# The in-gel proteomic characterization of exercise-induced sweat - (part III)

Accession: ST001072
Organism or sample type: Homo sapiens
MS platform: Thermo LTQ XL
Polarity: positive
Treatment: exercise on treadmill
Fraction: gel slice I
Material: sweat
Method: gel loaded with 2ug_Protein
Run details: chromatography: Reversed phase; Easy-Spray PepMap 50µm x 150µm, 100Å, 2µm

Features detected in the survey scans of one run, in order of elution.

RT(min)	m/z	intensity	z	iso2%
21.95	1383.097	2.5e4	-	-
21.95	500.967	2.4e4	-	-
21.95	404.051	2.2e4	-	-
22.08	885.028	5.1e4	-	-
22.08	457.055	5.0e4	-	-
22.08	939.005	4.4e4	-	-
22.08	1727.163	4.2e4	-	-
22.08	1288.618	4.1e4	-	-
22.08	1498.144	3.0e4	-	-
22.08	1154.360	2.6e4	-	-
22.08	1296.179	2.6e4	-	-
22.08	689.111	2.6e4	-	-
22.08	872.150	2.2e4	-	-
22.08	671.099	1.9e4	-	-
22.20	469.974	5.0e4	-	-
22.20	1334.188	4.7e4	-	-
22.20	1294.178	4.5e4	-	-
22.20	421.095	4.5e4	-	-
22.20	1123.234	3.6e4	-	-
22.20	890.023	3.2e4	-	-
22.20	1351.050	2.7e4	-	-
22.20	906.118	2.7e4	-	-
22.20	437.069	2.3e4	-	-
22.32	1488.210	5.9e4	-	-
22.32	1284.640	5.6e4	-	-
22.32	1332.192	5.0e4	-	-
22.32	1483.167	4.1e4	-	-
22.32	1504.146	2.9e4	-	-
22.32	1757.132	2.5e4	-	-
22.44	1287.123	6.2e4	1	-
22.44	1710.165	6.1e4	-	-
22.44	1692.221	5.6e4	-	-
22.44	1725.167	4.3e4	-	-
22.44	855.123	3.9e4	-	-
22.44	405.042	3.9e4	-	-
22.44	1490.644	3.6e4	-	-
22.44	1695.703	3.6e4	-	-
22.44	1516.216	3.5e4	-	-
22.44	582.108	3.0e4	-	-
22.44	841.055	2.3e4	-	-
